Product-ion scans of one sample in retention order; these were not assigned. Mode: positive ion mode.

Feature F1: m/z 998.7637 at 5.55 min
1. 457.3674/100
2. 508.3985/25
3. 458.3681/19
4. 509.4007/5
5. 397.3094/4
6. 439.3563/3
7. 421.3435/3
8. 305.2469/3
9. 165.1264/2
10. 473.3648/2
11. 207.1377/2
12. 181.1236/2
13. 123.0809/2

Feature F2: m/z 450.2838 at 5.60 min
1. 313.1782/100
2. 314.1809/12
3. 295.1722/11
4. 415.3189/10
5. 433.2552/9
6. 397.3084/6
7. 267.1754/5
8. 432.3159/5
9. 247.1326/4
10. 433.3275/4
11. 265.1424/3
12. 434.2583/3
13. 163.1085/3
14. 161.1338/3
15. 181.0842/2
16. 225.1238/2
17. 249.1685/2
18. 175.1485/2
19. 183.1199/2
20. 123.0803/2

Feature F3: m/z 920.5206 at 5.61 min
1. 920.5175/100
2. 145.1017/75
3. 241.1448/75
4. 81.0703/68
5. 273.1841/65
6. 121.1006/62
7. 269.1701/62
8. 159.1155/61
9. 149.0980/56
10. 95.0871/56
11. 93.0689/56
12. 229.1423/53
13. 119.0846/50
14. 147.1151/48
15. 97.0656/47
16. 135.1172/47
17. 107.0833/47
18. 255.1653/46
19. 133.1013/45
20. 157.0995/44
21. 109.0991/43
22. 227.1258/43
23. 131.0863/41
24. 125.0935/40
25. 267.1548/39
26. 161.1297/38
27. 323.1274/35
28. 179.0694/35

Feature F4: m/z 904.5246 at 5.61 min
1. 273.1841/100
2. 93.0697/83
3. 229.1473/82
4. 91.0536/78
5. 119.0847/78
6. 145.0968/77
7. 267.1575/75
8. 241.1401/68
9. 121.1008/68
10. 189.1184/63
11. 365.2271/54
12. 133.0979/53
13. 348.2271/52
14. 201.1201/52
15. 107.0904/50
16. 117.0679/49
17. 175.1127/48
18. 275.1982/48
19. 161.1367/47
20. 553.3452/45
21. 151.1111/44
22. 209.1171/43
23. 147.0781/43
24. 177.1249/42
25. 147.1173/41
26. 365.2564/41
27. 83.0900/40
28. 259.1944/40

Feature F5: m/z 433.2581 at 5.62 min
1. 313.1801/100
2. 397.3100/86
3. 433.2534/67
4. 415.3185/57
5. 295.1695/35
6. 379.2967/29
7. 251.1431/26
8. 398.3195/20
9. 121.0999/19
10. 207.1420/19
11. 207.1180/19
12. 211.1152/18
13. 253.1249/16
14. 267.1723/16
15. 107.0834/16
16. 135.1134/16
17. 187.1483/15
18. 121.0635/14
19. 159.1179/14
20. 416.3262/13
21. 277.1582/12
22. 157.1021/12
23. 181.1241/11
24. 95.0875/11
25. 201.1635/11
26. 175.1114/10
27. 197.0927/10
28. 249.1640/10

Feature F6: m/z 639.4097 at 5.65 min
1. 157.1018/100
2. 407.3253/95
3. 147.1193/92
4. 159.1156/91
5. 441.3393/87
6. 253.1947/83
7. 425.3387/81
8. 381.2831/80
9. 185.1314/70
10. 173.1329/67
11. 379.2950/66
12. 145.1043/66
13. 171.1176/65
14. 251.1776/65
15. 135.1113/64
16. 213.1599/64
17. 191.0546/61
18. 363.2712/56
19. 133.1004/54
20. 107.0840/51
21. 283.2077/51
22. 351.2659/50
23. 293.2286/48
24. 161.1378/47
25. 381.3087/45
26. 211.1458/43
27. 99.0452/39
28. 227.1813/39

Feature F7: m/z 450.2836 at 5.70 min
1. 313.1789/100
2. 314.1801/15
3. 415.3180/12
4. 433.2564/11
5. 295.1670/10
6. 267.1727/5
7. 225.1270/4
8. 397.3084/3
9. 432.3160/3
10. 235.1689/3
11. 285.1829/3
12. 433.3240/2
13. 331.1906/2

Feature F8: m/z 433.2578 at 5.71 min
1. 397.3091/100
2. 313.1778/79
3. 433.2579/62
4. 415.3218/49
5. 295.1707/27
6. 398.3119/26
7. 207.1370/24
8. 251.1402/19
9. 379.2957/18
10. 267.1761/17
11. 416.3258/16
12. 277.1592/15
13. 249.1641/15
14. 119.0833/12
15. 221.1342/11
16. 211.1100/9
17. 314.1791/8
18. 151.1096/8
19. 135.1125/8
20. 111.0792/8
21. 225.1286/8
22. 236.1754/8
23. 203.1784/8
24. 189.1263/7
25. 207.1764/7
26. 147.1153/7
27. 195.0759/7
28. 157.0970/7

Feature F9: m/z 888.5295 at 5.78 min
1. 229.1422/100
2. 273.1828/81
3. 275.2003/73
4. 349.2371/64
5. 109.1004/63
6. 133.0999/59
7. 121.1012/58
8. 269.1762/54
9. 119.0861/52
10. 423.2694/48
11. 147.1191/46
12. 227.1269/43
13. 157.1021/41
14. 333.2396/37
15. 239.1757/37
16. 623.4266/34
17. 257.1914/34
18. 159.1181/34
19. 97.0624/33
20. 105.0683/32
21. 291.1928/31
22. 241.1414/30
23. 347.2226/30
24. 131.0874/29
25. 255.1584/29
26. 365.2277/28
27. 888.5413/27
28. 173.1155/27

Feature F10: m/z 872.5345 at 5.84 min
1. 273.1845/100
2. 229.1448/92
3. 333.2436/87
4. 365.2294/82
5. 623.4217/81
6. 347.2247/80
7. 255.1735/79
8. 291.1946/66
9. 275.1973/62
10. 269.1699/60
11. 349.2361/57
12. 133.1001/56
13. 137.0971/55
14. 289.1812/52
15. 559.3601/52
16. 161.1334/49
17. 121.0990/46
18. 145.1022/43
19. 147.1175/42
20. 173.1270/41
21. 259.2014/40
22. 641.4402/39
23. 123.0834/37
24. 309.2045/37
25. 599.4051/36
26. 529.3469/36
27. 639.4221/36
28. 487.3444/35

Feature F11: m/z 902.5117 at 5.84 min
1. 273.1867/100
2. 415.3168/95
3. 135.1155/81
4. 137.0950/79
5. 381.2252/76
6. 307.1913/69
7. 131.0845/63
8. 347.2185/62
9. 133.1006/60
10. 95.0847/59
11. 363.2117/55
12. 161.0973/52
13. 241.1406/50
14. 275.2002/46
15. 117.0684/45
16. 145.0998/45
17. 229.1458/44
18. 149.0957/43
19. 289.1774/42
20. 227.1326/41
21. 221.0818/41
22. 109.0651/40
23. 257.1338/39
24. 155.1118/38
25. 129.0703/38
26. 159.1153/38
27. 105.0694/38
28. 157.1025/32

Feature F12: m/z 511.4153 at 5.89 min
1. 476.3772/100
2. 475.3750/94
3. 457.3672/61
4. 458.3703/36
5. 511.4114/33
6. 459.3684/23
7. 440.3599/18
8. 439.3553/17
9. 127.1116/15
10. 441.3629/14
11. 477.3747/9
12. 191.1802/9
13. 189.1636/8
14. 442.3620/8
15. 133.1028/8
16. 109.0999/7
17. 207.1767/7
18. 145.1026/7
19. 147.1150/7
20. 149.1320/7
21. 135.1156/6
22. 413.3481/6
23. 249.1837/6
24. 251.1979/6
25. 119.0859/6
26. 179.1417/5
27. 248.2106/5
28. 494.3635/5

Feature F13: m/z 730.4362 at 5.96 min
1. 241.1426/100
2. 517.3528/76
3. 259.2066/39
4. 499.3436/37
5. 435.2707/32
6. 275.2033/20
7. 139.1121/19
8. 241.1909/19
9. 333.2439/17
10. 121.1030/16
11. 395.2380/15
12. 349.2344/15
13. 475.2978/14
14. 515.3326/11
15. 217.1640/11
16. 149.1310/10
17. 730.4343/10
18. 137.1048/10
19. 133.1012/10
20. 145.0995/9
21. 500.3562/8
22. 436.2724/8
23. 131.0840/8
24. 105.0685/7
25. 518.3528/6
26. 269.1714/6
27. 81.0697/6
28. 239.1220/6

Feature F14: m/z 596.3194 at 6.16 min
1. 295.1706/100
2. 313.1808/90
3. 231.1027/64
4. 249.1143/59
5. 267.1718/39
6. 211.1062/25
7. 157.1038/23
8. 237.1256/22
9. 107.0546/21
10. 227.1082/21
11. 225.1243/20
12. 203.1068/19
13. 135.0811/18
14. 277.1570/18
15. 189.0885/17
16. 213.0887/17
17. 249.1633/17
18. 147.1133/16
19. 121.1054/16
20. 285.1833/15
21. 199.1145/15
22. 133.0998/15
23. 239.1052/15
24. 191.1021/14
25. 265.1580/14
26. 171.0823/13
27. 253.1173/13
28. 161.0959/13

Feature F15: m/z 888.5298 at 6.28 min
1. 269.1762/100
2. 275.1981/90
3. 229.1436/89
4. 259.2043/74
5. 349.2335/74
6. 135.1154/71
7. 888.5307/69
8. 333.2368/63
9. 137.0956/55
10. 97.0645/54
11. 145.0988/52
12. 119.0852/49
13. 255.1634/48
14. 109.0994/48
15. 273.1780/44
16. 159.1143/41
17. 213.1486/40
18. 105.0668/39
19. 435.2749/38
20. 291.1932/38
21. 135.0785/37
22. 157.1024/35
23. 173.1324/35
24. 223.1329/35
25. 227.1273/33
26. 175.1178/32
27. 107.0812/32
28. 133.1019/31

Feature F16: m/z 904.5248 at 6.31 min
1. 93.0702/100
2. 229.1393/84
3. 135.0787/66
4. 109.0665/63
5. 121.1036/61
6. 149.0943/60
7. 269.1756/60
8. 516.4303/56
9. 133.1009/55
10. 105.0704/53
11. 95.0831/51
12. 347.2146/51
13. 143.0840/50
14. 109.1030/49
15. 147.1140/48
16. 475.3721/47
17. 239.1625/47
18. 189.1366/46
19. 275.2030/46
20. 333.2382/46
21. 904.5305/45
22. 81.0695/44
23. 97.0639/43
24. 639.4106/42
25. 125.0951/42
26. 107.0482/41
27. 187.1476/41
28. 193.1160/39

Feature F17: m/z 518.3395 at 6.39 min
1. 501.3202/100
2. 251.1988/93
3. 483.3109/71
4. 483.3449/53
5. 208.1438/40
6. 147.1158/34
7. 486.3249/27
8. 465.3013/27
9. 467.3146/23
10. 149.1310/22
11. 119.0840/21
12. 502.3202/20
13. 175.1436/18
14. 484.3479/18
15. 109.1007/17
16. 107.0859/17
17. 484.3117/16
18. 167.1065/15
19. 275.2007/15
20. 121.1011/15
21. 465.3379/14
22. 95.0855/14
23. 183.1420/14
24. 125.0962/13
25. 161.1325/13
26. 165.1264/12
27. 199.1463/12
28. 171.1003/12

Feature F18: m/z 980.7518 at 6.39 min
1. 506.3810/100
2. 455.3529/51
3. 475.3787/40
4. 207.1741/22
5. 507.3859/21
6. 456.3529/19
7. 473.3585/14
8. 489.3603/12
9. 457.3615/10
10. 476.3774/10
11. 189.1626/7
12. 471.3460/6
13. 453.3430/5
14. 109.0998/5
15. 492.3917/4
16. 439.3499/4
17. 491.3733/4
18. 440.3563/4
19. 437.3349/4
20. 413.3052/4
21. 460.3395/3
22. 474.3876/3
23. 455.4221/3
24. 473.3222/3
25. 161.1325/3
26. 438.3433/3
27. 506.4752/3
28. 208.1766/3

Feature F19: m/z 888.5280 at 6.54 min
1. 107.0857/100
2. 135.1135/80
3. 119.0845/79
4. 267.1582/78
5. 275.1996/77
6. 500.4044/68
7. 153.0945/67
8. 109.1007/57
9. 133.1006/55
10. 289.1848/55
11. 333.2462/54
12. 95.0894/53
13. 269.1735/52
14. 135.0839/51
15. 81.0730/51
16. 121.1012/51
17. 147.1140/51
18. 159.1173/50
19. 350.2410/49
20. 215.1395/45
21. 111.0800/45
22. 241.1910/44
23. 269.1876/42
24. 145.1033/40
25. 311.1938/39
26. 83.0858/39
27. 229.1383/38
28. 639.4183/37

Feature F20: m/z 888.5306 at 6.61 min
1. 229.1418/100
2. 259.2033/76
3. 267.1591/65
4. 147.1148/64
5. 133.1016/62
6. 333.2372/61
7. 173.1329/57
8. 97.0641/57
9. 241.1433/55
10. 888.5222/55
11. 121.1038/52
12. 227.1273/52
13. 109.1009/50
14. 171.1190/49
15. 131.0851/48
16. 275.1990/48
17. 513.3586/48
18. 145.1017/48
19. 255.1546/46
20. 515.3604/43
21. 221.1524/42
22. 269.1739/39
23. 621.4175/38
24. 261.1835/37
25. 155.1041/36
26. 381.2260/36
27. 149.0968/35
28. 145.0585/34

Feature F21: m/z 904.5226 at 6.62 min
1. 229.1429/100
2. 91.0534/77
3. 275.1990/75
4. 109.1017/75
5. 109.0647/63
6. 267.1593/60
7. 145.0985/58
8. 119.0862/58
9. 285.1724/54
10. 241.1462/53
11. 269.1718/53
12. 177.1246/50
13. 147.1135/50
14. 333.2418/50
15. 79.0551/48
16. 137.0966/46
17. 131.0859/46
18. 259.2015/45
19. 93.0718/45
20. 399.2354/44
21. 121.0999/44
22. 163.0728/42
23. 157.1056/40
24. 149.1298/40
25. 283.1541/39
26. 125.0938/38
27. 117.0710/38
28. 213.1460/38

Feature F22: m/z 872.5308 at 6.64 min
1. 333.2404/100
2. 229.1456/71
3. 109.1037/65
4. 159.1156/64
5. 119.0859/63
6. 147.1188/62
7. 259.2063/58
8. 349.2318/55
9. 91.0550/55
10. 623.4216/55
11. 111.0869/50
12. 137.0945/50
13. 121.0987/49
14. 275.1996/46
15. 607.4268/43
16. 157.1018/43
17. 555.3827/42
18. 267.1653/40
19. 133.0974/39
20. 149.1391/39
21. 269.1758/39
22. 221.1512/38
23. 471.3434/38
24. 173.1183/38
25. 135.0818/37
26. 334.2481/36
27. 273.1796/36
28. 241.1382/35

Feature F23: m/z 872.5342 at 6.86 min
1. 333.2394/100
2. 259.2049/90
3. 147.1166/74
4. 229.1431/71
5. 349.2376/64
6. 133.1015/60
7. 623.4258/58
8. 241.1412/58
9. 159.1171/55
10. 135.1168/52
11. 257.1908/52
12. 121.0999/52
13. 275.1974/50
14. 107.0847/47
15. 605.4192/46
16. 273.1822/45
17. 347.2193/43
18. 131.0867/43
19. 95.0851/42
20. 227.1285/40
21. 149.1307/40
22. 269.1769/40
23. 607.4374/40
24. 502.4265/39
25. 255.1712/39
26. 171.1155/38
27. 233.1521/34
28. 173.1329/34

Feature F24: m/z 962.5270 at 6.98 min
1. 313.1792/100
2. 473.2537/16
3. 295.1687/16
4. 314.1817/11
5. 267.1697/3
6. 395.2199/3
7. 355.1885/3
8. 474.2528/2

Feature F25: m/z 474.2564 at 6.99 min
1. 313.1796/100
2. 314.1816/57
3. 455.3485/39
4. 474.2529/35
5. 456.3536/32
6. 295.1681/31
7. 439.3507/29
8. 457.3265/17
9. 296.1725/16
10. 457.3598/15
11. 251.1420/14
12. 109.1014/14
13. 267.1740/13
14. 187.1479/12
15. 161.1308/11
16. 121.1013/11
17. 189.1631/11
18. 421.3447/11
19. 207.1165/9
20. 437.3401/9
21. 438.3469/9
22. 249.1645/8
23. 135.1172/8
24. 207.1735/8
25. 95.0842/8
26. 163.1465/7
27. 179.1413/7
28. 217.1578/7

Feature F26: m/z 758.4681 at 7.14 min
1. 758.4661/100
2. 95.0853/88
3. 145.1019/72
4. 119.0863/71
5. 227.1326/67
6. 109.1002/60
7. 229.1425/59
8. 117.0674/58
9. 107.0861/58
10. 79.0563/57
11. 93.0697/57
12. 81.0690/52
13. 241.1416/52
14. 97.0655/48
15. 257.1954/43
16. 269.1739/43
17. 133.1013/42
18. 195.1383/42
19. 159.1158/41
20. 111.0818/41
21. 233.1531/40
22. 171.1159/38
23. 91.0543/38
24. 161.1301/35
25. 143.0872/35
26. 173.1264/34
27. 125.0980/34
28. 83.0859/33

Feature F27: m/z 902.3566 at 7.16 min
1. 383.1472/100
2. 323.1270/98
3. 179.0692/81
4. 161.0593/68
5. 291.0992/43
6. 221.0826/38
7. 351.1258/30
8. 199.0753/26
9. 137.0598/25
10. 259.0948/15
11. 324.1263/11
12. 384.1527/10
13. 443.1705/8
14. 137.0953/8
15. 292.1022/7
16. 161.0882/6
17. 415.3164/6
18. 145.1016/5
19. 180.0740/5
20. 324.1651/4
21. 107.0873/4
22. 323.1689/4
23. 187.0988/4
24. 119.0490/4
25. 177.0495/4
26. 105.0698/4
27. 222.0810/4
28. 109.1013/4

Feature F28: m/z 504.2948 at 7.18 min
1. 295.1685/100
2. 487.3417/56
3. 313.1784/50
4. 469.3303/48
5. 267.1740/27
6. 453.3334/24
7. 369.2062/23
8. 351.1926/20
9. 277.1568/17
10. 121.1002/12
11. 109.1001/12
12. 451.3174/12
13. 285.1812/11
14. 237.1282/11
15. 470.3354/11
16. 488.3426/9
17. 161.1314/9
18. 159.1164/8
19. 253.1232/8
20. 231.0995/8
21. 471.3502/8
22. 107.0842/8
23. 227.1046/8
24. 249.1614/7
25. 95.0841/7
26. 123.1159/7
27. 145.1001/7
28. 296.1694/7

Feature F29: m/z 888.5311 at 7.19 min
1. 888.5322/100
2. 333.2416/75
3. 241.1431/69
4. 259.2054/63
5. 229.1431/58
6. 275.2006/53
7. 349.2373/53
8. 119.0845/49
9. 121.1003/48
10. 147.1173/45
11. 159.1160/43
12. 473.3598/43
13. 273.1848/40
14. 623.4286/40
15. 109.1009/39
16. 145.1007/39
17. 93.0693/38
18. 95.0854/37
19. 133.0997/32
20. 131.0849/31
21. 227.1265/30
22. 171.1146/30
23. 269.1732/29
24. 257.1896/28
25. 91.0543/28
26. 107.0857/27
27. 233.1551/26
28. 173.1311/26

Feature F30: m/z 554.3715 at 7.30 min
1. 519.3673/100
2. 109.1002/96
3. 485.3632/80
4. 554.3707/50
5. 554.3779/50
6. 95.0849/44
7. 133.1000/37
8. 81.0685/34
9. 161.1324/29
10. 105.0684/27
11. 503.3750/25
12. 125.0985/25
13. 135.1164/24
14. 179.1439/24
15. 137.0947/23
16. 93.0694/23
17. 161.0953/23
18. 147.1175/22
19. 159.1144/22
20. 486.3634/22
21. 121.0988/21
22. 189.1609/20
23. 520.3732/20
24. 149.0987/20
25. 163.1467/15
26. 119.0880/15
27. 107.0854/15
28. 131.0855/14

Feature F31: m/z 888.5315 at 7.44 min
1. 275.2004/100
2. 888.5270/96
3. 269.1757/94
4. 333.2414/91
5. 259.2039/90
6. 349.2368/76
7. 147.1173/69
8. 145.0996/57
9. 121.1011/53
10. 273.1832/52
11. 159.1163/51
12. 105.0698/51
13. 229.1437/49
14. 131.0855/48
15. 119.0840/46
16. 241.1434/46
17. 133.1017/45
18. 93.0697/43
19. 257.1899/41
20. 623.4287/41
21. 95.0850/41
22. 107.0849/40
23. 185.1303/38
24. 239.1681/37
25. 365.2344/37
26. 135.1167/36
27. 109.1004/35
28. 527.3671/34

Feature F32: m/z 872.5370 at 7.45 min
1. 241.1430/100
2. 333.2432/93
3. 133.1008/82
4. 145.1020/73
5. 347.2222/69
6. 349.2332/64
7. 275.2010/64
8. 147.1186/62
9. 95.0855/62
10. 259.2023/62
11. 119.0852/61
12. 159.1151/59
13. 229.1449/58
14. 527.3762/58
15. 107.0851/56
16. 623.4269/50
17. 175.1488/48
18. 93.0696/47
19. 185.1340/47
20. 199.1445/46
21. 105.0674/45
22. 605.4166/44
23. 257.1888/43
24. 135.1161/43
25. 273.1818/42
26. 121.0994/40
27. 149.0967/40
28. 239.1670/40

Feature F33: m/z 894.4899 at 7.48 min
1. 894.4878/100
2. 229.1406/12
3. 808.4073/10
4. 776.4315/9
5. 269.1773/9
6. 847.4449/8
7. 163.1475/7
8. 436.3511/6
9. 847.4924/6
10. 487.3503/6
11. 237.1404/6
12. 767.3661/6
13. 111.0456/6
14. 297.1692/6
15. 133.0997/6
16. 860.4689/6
17. 860.4938/6
18. 93.0750/5
19. 251.1648/5
20. 482.2949/5
21. 485.1971/5
22. 135.0780/5
23. 145.1091/5
24. 139.1141/5
25. 91.0589/5
26. 123.1189/5
27. 121.0678/5
28. 177.0879/5

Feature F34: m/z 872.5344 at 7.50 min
1. 259.2057/100
2. 349.2348/95
3. 333.2423/92
4. 109.0993/88
5. 241.1378/80
6. 121.0993/71
7. 269.1750/70
8. 527.3796/69
9. 275.2013/69
10. 147.1190/58
11. 241.1870/58
12. 171.1185/54
13. 273.1831/54
14. 257.1899/53
15. 133.1005/53
16. 145.1017/51
17. 623.4272/50
18. 79.0558/49
19. 229.1464/49
20. 159.1207/47
21. 239.1671/47
22. 135.1211/45
23. 185.1314/44
24. 105.0688/43
25. 91.0562/42
26. 227.1236/42
27. 347.2190/40
28. 119.0857/40

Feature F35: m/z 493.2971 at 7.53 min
1. 313.1795/100
2. 314.1828/57
3. 295.1689/28
4. 296.1721/15
5. 457.3651/9
6. 267.1749/8
7. 458.3712/6
8. 387.3228/5
9. 315.1852/4
10. 317.2479/4
11. 277.1590/4
12. 268.1773/4
13. 225.1276/4
14. 285.1849/3
15. 459.3782/3
16. 475.2694/3
17. 249.1613/3
18. 476.2855/3
19. 191.1809/3
20. 189.1620/2
21. 237.1270/2
22. 440.3550/2
23. 439.3571/2
24. 278.1664/2
25. 253.1196/2
26. 255.1376/2

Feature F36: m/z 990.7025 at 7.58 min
1. 487.3380/100
2. 347.2219/45
3. 469.3304/39
4. 488.3456/24
5. 453.3351/15
6. 109.1005/11
7. 133.1001/9
8. 470.3351/7
9. 123.1160/7
10. 348.2182/7
11. 147.1165/7
12. 175.1490/6
13. 504.3692/6
14. 365.2253/6
15. 149.1312/5
16. 135.1161/5
17. 487.3941/5
18. 331.2285/5
19. 435.3216/4
20. 173.1358/4
21. 329.2060/4
22. 177.1253/4
23. 313.2127/4
24. 137.0560/4
25. 203.1057/4
26. 219.1351/4
27. 159.1144/4
28. 145.1014/4

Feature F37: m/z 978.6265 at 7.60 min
1. 313.1794/100
2. 487.3410/54
3. 469.3317/22
4. 347.2213/22
5. 295.1702/15
6. 488.3437/13
7. 109.1007/13
8. 314.1835/12
9. 453.3351/12
10. 475.2748/10
11. 267.1749/10
12. 133.0998/6
13. 123.1135/5
14. 135.1183/5
15. 93.0712/4
16. 331.2249/4
17. 470.3290/4
18. 285.2234/4
19. 296.1733/4
20. 173.1322/4
21. 277.1565/3
22. 435.3258/3
23. 253.1268/3
24. 161.1311/3
25. 383.2217/3
26. 173.0962/3
27. 199.1410/3
28. 492.2968/3

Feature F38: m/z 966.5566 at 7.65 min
1. 313.1798/100
2. 295.1684/23
3. 314.1823/13
4. 475.2679/8
5. 267.1747/6
6. 277.1591/3
7. 492.2955/3
8. 296.1682/2
9. 369.2068/2
10. 253.1233/2

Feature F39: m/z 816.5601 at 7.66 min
1. 295.1692/100
2. 313.1783/90
3. 308.2952/42
4. 142.1605/26
5. 267.1738/16
6. 307.2579/16
7. 324.2895/16
8. 277.1574/15
9. 182.1523/12
10. 184.1697/10
11. 181.1232/10
12. 314.2010/9
13. 135.1141/8
14. 165.1295/8
15. 291.2678/7
16. 313.2291/7
17. 296.1708/7
18. 196.1698/7
19. 198.1505/7
20. 383.2186/7
21. 139.1106/6
22. 163.1117/6
23. 128.1398/6
24. 475.2655/5
25. 157.0640/5
26. 457.2543/5
27. 309.3008/5
28. 171.0803/5

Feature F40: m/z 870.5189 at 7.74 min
1. 275.2020/100
2. 349.2391/79
3. 313.1782/70
4. 133.1023/59
5. 381.2278/56
6. 615.3958/44
7. 269.1725/40
8. 145.1013/39
9. 273.1844/38
10. 639.4328/38
11. 229.1469/37
12. 241.1440/37
13. 535.3268/36
14. 870.5215/36
15. 159.1168/32
16. 121.1043/32
17. 219.1728/31
18. 125.0993/30
19. 97.0646/29
20. 655.4126/29
21. 163.1097/28
22. 123.0797/28
23. 557.3472/27
24. 105.0712/26
25. 347.2216/26
26. 239.1836/26
27. 543.3709/25
28. 347.2359/25

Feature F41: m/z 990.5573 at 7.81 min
1. 313.1800/100
2. 295.1688/16
3. 487.2673/14
4. 314.1836/12
5. 267.1743/5
6. 395.2205/3
7. 277.1567/3
8. 369.2020/2
9. 285.1860/2

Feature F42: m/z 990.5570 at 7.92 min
1. 313.1812/100
2. 295.1698/16
3. 487.2691/14
4. 314.1841/11
5. 267.1743/4
6. 395.2200/4
7. 369.2067/3
8. 277.1582/2
9. 488.2721/2
10. 285.1858/2

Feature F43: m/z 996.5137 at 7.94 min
1. 509.2515/100
2. 510.2541/60
3. 409.1974/14
4. 410.2025/7
5. 511.2538/7
6. 335.1596/6
7. 313.1808/6
8. 509.3197/5
9. 314.1832/5

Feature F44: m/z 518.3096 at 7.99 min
1. 295.1681/100
2. 313.1800/50
3. 383.2200/32
4. 267.1739/30
5. 277.1587/20
6. 365.2097/19
7. 483.3446/17
8. 501.3306/16
9. 501.3817/14
10. 227.1091/10
11. 296.1705/10
12. 121.1003/9
13. 237.1255/9
14. 211.0731/8
15. 109.0999/8
16. 175.0740/8
17. 285.1844/8
18. 500.3712/7
19. 499.3731/7
20. 225.1251/7
21. 265.1590/7
22. 465.3355/7
23. 83.0491/6
24. 235.1163/6
25. 219.1333/6
26. 223.1100/6
27. 171.1146/6
28. 384.2280/6

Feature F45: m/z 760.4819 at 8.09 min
1. 760.4706/100
2. 229.1438/76
3. 121.1004/63
4. 95.0850/60
5. 107.0859/60
6. 91.0556/55
7. 105.0702/54
8. 93.0688/53
9. 125.0954/51
10. 159.1152/48
11. 241.1426/43
12. 131.0871/42
13. 109.1001/40
14. 79.0535/38
15. 111.0790/36
16. 163.1106/33
17. 167.1078/33
18. 119.0840/32
19. 137.0928/32
20. 133.0994/32
21. 227.1239/32
22. 267.1552/32
23. 149.0955/31
24. 145.1000/31
25. 161.1325/30
26. 275.1955/30
27. 177.1260/29
28. 255.1602/28

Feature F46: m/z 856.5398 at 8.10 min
1. 349.2369/100
2. 275.2016/81
3. 333.2427/74
4. 229.1418/53
5. 269.1738/48
6. 625.4440/40
7. 133.1015/33
8. 607.4344/31
9. 567.4058/30
10. 309.2044/30
11. 159.1152/29
12. 527.3717/28
13. 105.0695/26
14. 121.1006/26
15. 259.2030/26
16. 107.0846/25
17. 109.0999/22
18. 543.3723/21
19. 257.1907/21
20. 131.0852/20
21. 145.1042/19
22. 505.3629/19
23. 203.1419/19
24. 505.3556/19
25. 135.1150/18
26. 119.0872/18
27. 147.1181/18
28. 161.1353/17

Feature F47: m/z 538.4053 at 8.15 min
1. 325.2902/100
2. 538.4092/99
3. 343.2970/66
4. 229.1964/55
5. 215.1814/33
6. 247.2027/30
7. 187.1479/28
8. 109.1004/27
9. 191.1794/24
10. 161.1302/24
11. 133.1008/22
12. 159.1161/21
13. 326.2885/18
14. 273.2231/18
15. 147.1217/18
16. 97.1018/17
17. 503.3751/17
18. 145.1010/17
19. 173.1315/17
20. 217.1940/16
21. 269.2264/16
22. 95.0852/16
23. 503.3111/16
24. 255.2158/16
25. 171.1169/16
26. 175.1474/16
27. 121.1013/16
28. 107.0846/15

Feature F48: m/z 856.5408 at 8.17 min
1. 349.2353/100
2. 333.2409/77
3. 275.2006/72
4. 625.4470/55
5. 269.1754/54
6. 607.4268/37
7. 259.2042/36
8. 543.3701/35
9. 229.1416/35
10. 309.2059/32
11. 527.3687/30
12. 257.1924/30
13. 257.1885/28
14. 159.1162/27
15. 119.0838/26
16. 173.1335/24
17. 135.1171/24
18. 567.4019/24
19. 856.5507/23
20. 626.4482/23
21. 291.1960/22
22. 107.0849/22
23. 503.3330/22
24. 367.2493/21
25. 171.1185/20
26. 133.1002/20
27. 463.3014/20
28. 109.1002/20

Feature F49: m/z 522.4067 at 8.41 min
1. 487.3779/100
2. 177.0547/41
3. 455.3497/25
4. 453.3686/24
5. 488.3760/21
6. 161.1318/20
7. 147.1155/20
8. 135.1149/16
9. 109.1015/16
10. 107.0843/16
11. 469.3676/16
12. 173.1344/16
13. 471.3473/15
14. 471.3906/14
15. 95.0849/14
16. 189.1630/13
17. 505.3470/12
18. 123.1152/12
19. 121.0988/12
20. 187.1464/11
21. 159.1184/11
22. 145.0991/10
23. 207.1719/10
24. 149.0988/10
25. 177.1265/9
26. 421.3443/9
27. 487.4448/9
28. 199.1464/9

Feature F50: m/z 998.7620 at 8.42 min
1. 473.3616/100
2. 439.3561/100
3. 455.3508/97
4. 457.3653/70
5. 508.3983/43
6. 261.1868/38
7. 474.3644/33
8. 440.3621/22
9. 456.3525/20
10. 397.3095/18
11. 458.3751/17
12. 509.3978/14
13. 107.0848/13
14. 437.3405/13
15. 313.1759/13
16. 189.1631/13
17. 513.3555/13
18. 147.1188/12
19. 379.2963/12
20. 173.1308/12
21. 245.1882/11
22. 419.3299/10
23. 243.1738/10
24. 161.1333/9
25. 489.3585/9
26. 121.0974/9
27. 187.1482/9
28. 135.1156/8

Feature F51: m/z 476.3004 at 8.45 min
1. 279.1742/100
2. 297.1847/27
3. 280.1785/13
4. 237.1267/11
5. 251.1794/8
6. 269.1904/6
7. 459.2709/5
8. 439.3560/5
9. 441.3397/5
10. 195.1158/4
11. 440.3596/4
12. 381.2422/4
13. 457.3665/4
14. 209.1325/4
15. 183.1382/4
16. 223.1127/4
17. 476.3002/4
18. 298.1865/4
19. 197.0952/3
20. 339.1935/3
21. 357.2052/3
22. 458.3698/3
23. 423.3351/3
24. 255.1362/3
25. 237.1626/3
26. 239.1418/2
27. 223.1473/2
28. 261.1651/2

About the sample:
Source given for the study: eudicotyledons
Acquired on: Maxis II q-TOF
Preparation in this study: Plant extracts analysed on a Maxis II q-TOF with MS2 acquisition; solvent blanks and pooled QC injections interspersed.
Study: Various plant parts
Accession: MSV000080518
